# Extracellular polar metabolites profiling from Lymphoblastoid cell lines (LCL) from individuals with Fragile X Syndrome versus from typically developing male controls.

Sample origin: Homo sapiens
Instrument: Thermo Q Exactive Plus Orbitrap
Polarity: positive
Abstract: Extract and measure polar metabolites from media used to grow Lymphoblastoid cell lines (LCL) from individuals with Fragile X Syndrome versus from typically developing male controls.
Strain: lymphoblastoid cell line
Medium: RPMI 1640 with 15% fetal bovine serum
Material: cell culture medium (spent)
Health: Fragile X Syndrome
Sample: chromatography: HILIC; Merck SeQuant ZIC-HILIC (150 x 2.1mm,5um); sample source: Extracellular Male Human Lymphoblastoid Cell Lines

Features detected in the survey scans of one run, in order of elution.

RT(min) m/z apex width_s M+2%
13.56 222.966 3.8e4 12 -
13.56 147.065 3.1e4 32 -
13.56 148.060 3.0e4 38 -
13.56 152.100 2.6e4 18 -
13.58 211.116 2.8e4 13 -
13.58 186.196 2.6e4 26 -
13.58 188.129 2.5e4 12 -
13.61 250.051 4.4e4 118 -
13.61 181.122 3.4e4 28 -
13.61 322.258 3.0e4 20 -
13.61 108.081 2.8e4 10 -
13.61 188.107 2.6e4 16 -
13.61 172.146 2.1e4 13 -
13.61 131.082 2.0e4 15 -
13.63 203.006 1.6e5 158 -
13.63 108.057 3.4e4 12 -
13.63 144.113 3.3e4 25 -
13.63 124.038 2.4e4 22 -
13.63 279.101 2.1e4 10 -
13.66 150.055 3.1e4 80 -
13.68 130.154 4.9e4 64 -
13.68 237.954 3.9e4 130 -
13.68 240.142 3.0e4 23 -
13.68 658.236 3.0e4 10 -
13.68 236.164 2.8e4 13 -
13.71 236.957 4.2e4 76 -
13.71 111.020 2.9e4 10 -
13.71 123.092 2.9e4 20 -
13.71 205.004 2.9e4 19 -
13.71 142.052 2.4e4 22 -
13.73 155.920 2.7e4 20 -
13.73 168.025 2.4e4 10 -
13.75 128.101 4.1e4 58 -
13.75 127.123 3.8e4 67 -
13.75 610.182 3.3e4 38 -
13.75 124.059 3.2e4 25 -
13.75 136.062 2.1e4 18 -
13.78 88.079 3.9e4 31 -
13.78 164.128 3.5e4 23 -
13.78 429.278 2.8e4 34 -
13.78 167.047 2.8e4 16 -
13.78 200.128 2.5e4 31 -
13.80 175.111 3.0e4 10 -
13.80 162.907 2.8e4 12 -
13.80 242.999 2.5e4 23 -
13.80 74.117 2.1e4 12 -
13.83 142.097 2.7e4 12 -
13.83 172.112 2.6e4 13 -
13.83 127.050 2.0e4 10 -
13.85 79.022 3.2e4 110 -
13.85 132.166 3.1e4 45 -
13.85 196.064 2.9e4 42 -
13.88 160.133 2.5e4 31 -
13.90 187.108 2.7e4 12 -
13.93 108.057 3.9e4 13 -
13.93 154.109 3.4e4 38 -
13.93 137.107 3.1e4 16 -
13.93 221.023 3.1e4 32 -
13.93 148.087 3.0e4 20 -
13.93 123.081 2.8e4 20 -
13.93 105.111 2.5e4 16 -
13.93 215.158 2.4e4 15 -
13.93 172.146 2.3e4 7 -
13.93 175.131 2.3e4 13 -
13.93 200.164 2.2e4 20 -
13.93 122.970 2.1e4 12 -
13.93 286.212 2.1e4 12 -
13.95 205.004 3.1e4 25 -
13.95 279.101 2.9e4 12 -
13.95 158.081 2.7e4 45 -
13.95 200.012 2.5e4 13 -
13.95 243.913 2.4e4 18 -
13.97 222.965 4.0e4 120 -
13.97 179.997 3.0e4 42 -
13.97 115.954 2.7e4 9 -
13.97 206.139 2.6e4 15 -
13.97 192.175 2.4e4 23 -
14.00 186.112 4.5e4 120 -
14.00 150.112 3.2e4 19 -
14.00 138.102 2.8e4 29 -
14.00 214.971 2.5e4 18 -
14.00 284.927 2.4e4 38 -
14.02 143.118 4.3e4 86 -
14.02 181.122 3.4e4 31 -
14.02 149.096 3.1e4 15 -
14.02 162.907 2.8e4 37 -
14.02 102.066 2.7e4 20 -
14.02 108.057 2.5e4 13 -
14.02 262.906 2.4e4 25 -
14.05 131.082 2.3e4 22 -
14.07 181.031 1.0e5 165 -
14.07 519.370 3.0e4 23 -
14.07 121.101 2.6e4 12 -
14.10 201.972 9.4e4 165 -
14.10 230.175 3.9e4 38 -
14.10 172.146 2.7e4 22 -
14.12 196.091 3.2e4 66 -
14.12 192.102 2.1e4 10 -
14.14 190.050 3.0e4 18 -
14.14 240.142 3.0e4 26 -
14.14 184.169 2.3e4 13 -
14.14 220.169 2.1e4 12 -
14.17 165.051 3.6e4 51 -
14.17 213.947 3.6e4 170 -
14.17 610.183 3.2e4 110 -
14.17 185.117 2.7e4 19 -
14.17 179.126 2.7e4 18 -
14.19 119.040 2.8e4 13 -
14.22 182.031 3.1e4 26 -
14.24 74.099 1.2e5 28 -
14.24 244.097 5.7e4 28 -
14.24 209.153 3.3e4 38 -
14.24 131.156 3.1e4 58 -
14.24 117.074 2.5e4 19 -
14.27 322.258 3.2e4 25 -
14.27 313.175 3.1e4 51 -
14.27 186.196 2.9e4 7 -
14.27 206.138 2.7e4 20 -
14.29 165.051 3.7e4 12 -
14.29 165.102 3.0e4 67 -
14.29 137.107 2.7e4 16 -
14.29 155.081 2.7e4 20 -
14.29 74.077 2.1e4 7 -
14.29 123.007 1.9e4 19 -
14.32 83.015 3.0e4 35 -
14.32 188.005 2.2e4 7 -
14.32 200.012 2.1e4 12 -
14.34 168.065 3.0e4 34 -
14.34 74.091 2.5e4 10 -
14.34 142.097 2.2e4 6 -
14.36 136.112 2.6e4 16 -
14.36 226.904 2.6e4 15 -
14.36 224.881 2.5e4 37 -
14.36 142.051 2.4e4 12 -
14.36 107.086 2.3e4 18 -
14.36 148.060 2.2e4 16 -
14.39 138.102 2.9e4 22 -
14.39 175.131 2.6e4 19 -
14.39 121.040 2.3e4 9 -
14.41 214.981 6.2e4 173 -
14.41 130.154 5.0e4 61 -
14.41 168.025 3.4e4 50 -
14.41 156.149 3.4e4 23 -
14.44 686.199 3.5e4 42 -
14.44 186.149 3.1e4 44 -
14.44 153.138 2.4e4 19 -
14.44 241.216 2.3e4 13 -
14.46 88.079 4.3e4 15 -
14.46 108.057 3.3e4 45 -
14.46 181.133 2.2e4 6 -
14.49 220.206 2.5e4 22 -
14.49 188.092 2.5e4 19 -
14.51 83.015 3.0e4 15 -
14.51 205.004 2.5e4 10 -
14.51 211.133 2.3e4 18 -
14.51 221.074 2.3e4 10 -
14.51 121.101 2.0e4 23 -
14.53 220.925 4.7e4 133 -
14.53 206.067 2.9e4 19 -
14.56 155.106 2.8e4 38 -
14.56 200.164 2.5e4 23 -
14.61 188.941 3.9e4 20 -
14.61 140.971 2.8e4 16 -
14.61 133.101 2.2e4 16 -
14.63 139.123 3.7e5 9 -
14.63 136.062 2.8e4 7 -
14.63 154.109 2.5e4 15 -
14.63 105.070 2.3e4 28 -
14.63 119.090 2.0e4 10 -
14.66 202.918 3.0e4 13 -
14.66 232.169 2.9e4 13 -
14.66 172.112 2.8e4 19 -
14.66 163.033 2.2e4 10 -
14.68 212.084 2.3e4 25 -
14.68 74.077 2.0e4 19 -
14.71 88.079 4.0e4 13 -
14.71 132.077 3.2e4 59 -
14.71 215.979 3.0e4 69 -
14.71 199.169 2.8e4 15 -
14.71 220.206 2.7e4 12 -
14.71 137.082 2.5e4 16 -
14.73 124.004 2.9e4 79 -
14.73 194.154 2.8e4 22 -
14.73 201.160 2.7e4 15 -
14.75 166.123 3.0e4 118 -
14.75 182.117 2.7e4 45 -
14.75 200.164 2.7e4 13 -
14.75 178.107 2.1e4 23 -
14.78 132.166 3.1e4 10 -
14.78 123.092 3.0e4 13 -
14.78 366.139 3.0e4 25 -
14.78 244.934 2.9e4 23 -
14.78 296.926 2.8e4 12 -
14.78 138.102 2.6e4 12 -
14.78 150.063 2.3e4 7 -
14.80 139.123 3.7e5 10 -
14.80 97.065 3.0e4 105 -
14.80 243.913 3.0e4 20 -
14.80 115.954 2.7e4 19 -
14.80 221.931 2.7e4 10 -
14.83 130.154 5.0e4 29 -
14.83 206.190 3.3e4 38 -
14.83 188.107 2.9e4 53 -
14.83 107.086 2.8e4 12 -
14.85 164.128 3.2e4 60 -
14.85 236.957 3.0e4 38 -
14.85 193.122 2.7e4 18 -
14.85 343.295 1.9e4 16 -
14.88 150.112 3.3e4 37 -
14.88 160.181 2.9e4 28 -
14.88 162.907 2.6e4 23 -
14.88 98.080 2.3e4 15 -
14.90 108.057 3.8e4 66 -
14.90 131.081 2.8e4 44 -
14.90 154.109 2.5e4 9 -
14.90 127.075 2.4e4 9 -
14.90 110.097 2.3e4 10 -
14.90 109.065 2.1e4 9 -
14.92 172.146 3.0e4 22 -
14.92 167.154 2.7e4 15 -
14.92 155.081 2.6e4 15 -
14.92 185.165 2.3e4 12 -
14.95 203.183 1.9e4 18 -
14.97 136.062 3.4e4 32 -
14.97 137.107 3.0e4 26 -
14.97 206.067 3.0e4 19 -
14.97 168.065 2.8e4 47 -
14.97 140.971 2.6e4 15 -
14.97 163.098 2.4e4 12 -
14.97 131.070 2.3e4 12 -
14.97 373.321 2.2e4 19 -
14.97 114.104 2.1e4 18 -
15.00 124.041 2.7e5 20 -
15.00 179.091 3.5e4 26 -
15.00 322.258 2.3e4 19 -
15.02 130.155 4.7e4 32 -
15.02 105.070 3.0e4 18 -
15.05 251.185 3.8e4 67 -
15.05 221.074 2.6e4 12 -
15.07 139.123 3.9e5 37 -
15.07 165.102 3.0e4 13 -
15.07 232.169 2.9e4 37 -
15.07 184.169 2.9e4 42 -
15.07 102.066 2.6e4 32 -
15.10 274.910 2.5e4 22 -
15.12 220.169 2.9e4 18 -
15.12 133.076 2.7e4 13 -
15.14 182.117 3.7e4 12 -
15.14 150.055 2.7e4 23 -
15.17 220.206 2.9e4 69 -
15.17 203.052 2.1e4 12 -
15.19 296.926 2.7e4 25 -
15.22 374.903 3.4e4 7 -
15.22 74.103 3.1e4 10 -
15.22 185.117 3.0e4 7 -
15.24 89.073 3.5e4 113 -
15.24 196.064 3.2e4 86 -
15.24 124.059 3.1e4 83 -
15.24 251.200 2.5e4 23 -
15.24 120.102 2.5e4 20 -
15.24 236.149 2.4e4 12 -
15.27 188.092 3.2e4 16 -
15.27 83.015 2.7e4 25 -
15.27 188.941 2.6e4 31 -
15.29 206.067 3.4e4 37 -
15.29 148.087 2.6e4 37 -
15.31 140.071 3.7e4 70 -
15.31 168.102 3.5e4 118 -
15.31 279.101 2.8e4 76 -
15.31 150.102 2.2e4 22 -
15.34 187.945 3.3e4 10 -
15.34 127.075 2.9e4 10 -
15.34 170.092 2.6e4 31 -
15.34 221.931 2.1e4 15 -
15.36 213.148 3.4e4 92 -
15.36 163.098 3.0e4 13 -
15.36 167.154 2.9e4 20 -
15.39 124.004 3.1e4 54 -
15.39 194.154 2.8e4 20 -
15.39 188.107 2.7e4 28 -
15.39 171.157 2.6e4 79 -
15.39 183.101 2.4e4 20 -
15.39 198.124 2.3e4 15 -
15.39 137.107 2.3e4 18 -
15.41 199.169 3.6e4 19 -
15.41 182.031 2.8e4 13 -
15.44 108.081 2.9e4 91 -
15.44 168.044 2.8e4 22 -
15.44 123.092 2.4e4 9 -
15.46 96.056 3.8e4 118 -
15.46 151.600 3.3e4 28 -
15.46 132.166 3.3e4 50 -
15.46 258.206 3.0e4 18 -
15.46 123.007 2.8e4 22 -
15.49 179.997 3.4e4 86 -
15.49 186.149 2.8e4 12 -
15.49 201.160 2.2e4 10 -
15.53 162.907 2.6e4 12 -
15.53 221.931 2.5e4 13 -
15.56 373.321 2.8e4 22 -
15.56 250.050 2.6e4 9 -
15.58 75.103 3.1e4 94 -
15.58 154.109 2.1e4 15 -
15.61 366.139 3.0e4 34 -
15.61 148.087 3.0e4 15 -
15.61 374.903 2.9e4 60 -
15.61 134.071 2.6e4 12 -
15.61 163.033 2.4e4 12 -
15.61 84.064 2.3e4 12 -
15.63 108.058 4.3e4 42 -
15.63 132.077 3.3e4 37 -
15.63 212.084 2.7e4 23 -
15.63 203.052 2.6e4 13 -
15.63 194.154 2.5e4 10 -
15.63 199.169 2.5e4 7 -
15.63 192.102 2.4e4 15 -
15.66 130.154 5.4e4 63 -
15.66 107.086 2.4e4 18 -
15.66 115.954 2.2e4 16 -
15.68 133.076 2.7e4 16 -
15.68 190.050 2.7e4 18 -
15.68 188.005 2.6e4 16 -
15.68 156.149 2.2e4 10 -
15.70 133.101 3.5e4 63 -
15.70 188.129 3.5e4 86 -
15.70 155.081 3.3e4 26 -
15.70 105.070 2.5e4 39 -
15.73 149.096 4.0e4 13 -
15.73 83.015 3.3e4 50 -
15.73 127.075 2.8e4 22 -
15.73 155.106 2.6e4 34 -
15.73 178.107 2.5e4 19 -
15.75 89.073 3.2e4 31 -
15.75 168.025 3.0e4 56 -
15.75 269.247 2.6e4 16 -
15.75 243.913 2.6e4 51 -
15.75 153.077 2.1e4 12 -
15.78 160.181 3.4e4 12 -
15.78 136.062 2.8e4 23 -
15.80 172.146 3.0e4 23 -
15.80 158.992 2.6e4 23 -
15.80 160.133 2.2e4 32 -
15.83 121.040 2.5e4 34 -
15.83 125.096 2.2e4 15 -
15.83 268.176 2.2e4 25 -
15.83 107.049 2.1e4 22 -
15.85 241.216 2.3e4 15 -
15.88 206.139 2.7e4 44 -
15.88 149.082 2.5e4 6 -
15.88 194.154 2.5e4 18 -
15.88 204.223 2.4e4 16 -
15.90 236.164 2.7e4 15 -
15.92 123.092 2.8e4 7 -
15.92 182.117 2.5e4 6 -
15.92 134.060 2.5e4 10 -
15.95 104.082 5.5e4 38 -
15.95 182.031 2.5e4 10 -
15.97 160.965 2.4e4 15 -
15.97 284.961 2.3e4 13 -
15.97 223.169 2.3e4 16 -
16.00 211.133 3.1e4 13 -
16.00 232.169 2.9e4 26 -
16.00 170.154 2.8e4 32 -
16.00 175.131 2.5e4 19 -
16.02 124.041 2.6e5 39 -
16.02 314.324 3.1e4 19 -
16.02 219.983 2.8e4 29 -
16.02 74.076 2.5e4 25 -
16.02 137.107 2.5e4 19 -
16.05 198.124 2.6e4 31 -
16.07 154.912 2.6e4 12 -
16.07 202.918 2.6e4 35 -
16.07 237.163 2.3e4 50 -
16.09 74.095 1.2e5 18 -
16.09 130.154 6.6e4 32 -
16.09 131.070 3.1e4 63 -
16.09 213.148 3.0e4 29 -
16.09 203.052 3.0e4 26 -
16.09 201.160 2.4e4 19 -
16.09 190.050 2.1e4 15 -
16.09 182.081 2.1e4 10 -
16.12 231.929 2.1e4 12 -
16.14 188.092 3.0e4 20 -
16.14 360.180 2.5e4 22 -
16.17 322.258 2.7e4 31 -
16.17 212.084 2.6e4 20 -
16.19 236.149 2.9e4 22 -
16.19 185.165 2.3e4 13 -
16.22 122.060 3.6e4 12 -
16.22 172.112 3.2e4 18 -
16.22 199.133 2.3e4 16 -
16.24 185.117 3.2e4 20 -
16.24 84.012 2.7e4 19 -
16.24 268.176 2.6e4 10 -
16.24 196.064 2.5e4 20 -
16.27 150.102 2.7e4 10 -
16.27 150.055 2.7e4 15 -
16.27 286.958 2.6e4 22 -
16.29 236.164 2.5e4 7 -
16.34 124.004 2.3e4 10 -
16.36 88.079 5.5e4 23 -
